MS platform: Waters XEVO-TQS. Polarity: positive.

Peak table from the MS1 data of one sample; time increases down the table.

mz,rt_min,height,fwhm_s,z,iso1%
501.172,9.20,3.7e6,120,-,-
311.781,9.20,3.3e6,196,-,-
276.834,9.20,3.1e6,47,-,-
528.054,9.20,3.1e6,38,-,-
330.086,9.20,2.9e6,89,-,-
407.533,9.20,2.6e6,22,-,-
401.900,9.20,2.3e6,60,-,-
301.924,9.20,2.2e6,13,-,-
238.687,9.25,2.7e6,70,-,-
359.977,9.25,2.6e6,95,-,-
500.532,9.25,2.6e6,28,-,-
231.519,9.25,2.6e6,70,-,-
263.265,9.25,2.5e6,32,-,-
120.150,9.25,2.3e6,79,-,-
311.653,9.25,2.3e6,76,-,-
492.787,9.25,2.1e6,22,-,-
492.915,9.25,2.0e6,25,-,-
228.894,9.30,2.2e6,41,-,-
331.879,9.36,2.8e6,35,-,-
431.215,9.36,2.7e6,22,-,-
246.752,9.36,2.7e6,101,-,-
432.047,9.36,2.5e6,38,-,-
402.988,9.36,2.5e6,47,-,-
465.841,9.36,2.1e6,35,-,-
265.121,9.36,2.1e6,19,-,-
231.967,9.41,4.0e6,462,-,-
430.766,9.41,3.0e6,47,-,-
261.217,9.41,2.5e6,32,-,-
332.135,9.41,2.5e6,38,-,-
349.736,9.41,2.1e6,25,-,-
571.770,9.41,1.8e6,32,-,-
263.073,9.46,4.6e6,278,-,-
359.849,9.46,3.0e6,313,-,-
238.879,9.46,3.0e6,193,-,-
286.755,9.46,2.7e6,76,-,-
445.872,9.46,2.7e6,111,-,-
360.745,9.46,2.7e6,60,-,-
363.945,9.46,2.1e6,35,-,-
232.095,9.51,3.9e6,76,-,-
311.717,9.51,3.0e6,221,-,-
408.301,9.51,2.8e6,63,-,-
261.153,9.51,2.7e6,174,-,-
401.708,9.51,2.5e6,54,-,-
402.028,9.51,2.3e6,38,-,-
288.483,9.51,1.9e6,25,-,-
288.099,9.57,2.9e6,95,-,-
275.042,9.57,2.6e6,54,-,-
290.787,9.57,2.4e6,28,-,-
286.691,9.57,2.3e6,41,-,-
278.882,9.57,2.0e6,38,-,-
527.862,9.62,3.5e6,63,-,-
286.947,9.62,2.6e6,22,-,-
528.054,9.62,2.4e6,82,-,-
246.880,9.62,2.3e6,70,-,-
166.489,9.62,2.1e6,28,-,-
401.836,9.62,2.0e6,38,-,-
302.628,9.62,1.9e6,35,-,-
274.658,9.62,1.8e6,25,-,-
280.738,9.67,2.9e6,47,-,-
528.182,9.67,2.9e6,117,-,-
431.983,9.67,2.3e6,25,-,-
287.011,9.67,2.2e6,22,-,-
286.819,9.67,2.0e6,63,-,-
330.662,9.67,1.9e6,25,-,-
260.769,9.73,3.3e6,127,-,-
238.815,9.73,3.1e6,215,-,-
274.914,9.73,2.8e6,184,-,-
274.850,9.73,2.8e6,114,-,-
302.884,9.73,2.5e6,28,-,-
280.674,9.73,2.5e6,28,-,-
291.107,9.73,2.2e6,22,-,-
228.830,9.73,2.1e6,32,-,-
349.864,9.73,1.9e6,38,-,-
281.058,9.78,3.7e6,28,-,-
408.237,9.78,2.7e6,60,-,-
281.122,9.78,2.7e6,19,-,-
527.734,9.78,2.6e6,54,-,-
303.076,9.78,2.1e6,22,-,-
407.597,9.78,2.1e6,35,-,-
430.574,9.78,1.8e6,19,-,-
231.711,9.83,3.8e6,196,-,-
289.187,9.83,2.9e6,85,-,-
332.071,9.83,2.6e6,16,-,-
246.944,9.83,2.6e6,51,-,-
598.972,9.83,2.4e6,32,-,-
264.737,9.83,2.4e6,32,-,-
264.865,9.83,2.3e6,35,-,-
278.690,9.83,2.3e6,28,-,-
304.868,9.83,1.9e6,32,-,-
311.845,9.88,3.3e6,228,-,-
359.529,9.88,3.3e6,22,-,-
263.265,9.88,2.7e6,16,-,-
431.919,9.88,2.2e6,76,-,-
360.169,9.94,3.1e6,136,-,-
527.926,9.94,2.8e6,25,-,-
301.732,9.94,2.8e6,32,-,-
119.638,9.94,2.1e6,47,-,-
231.455,9.99,3.5e6,73,-,-
226.142,9.99,3.1e6,73,-,-
247.008,9.99,2.9e6,16,-,-
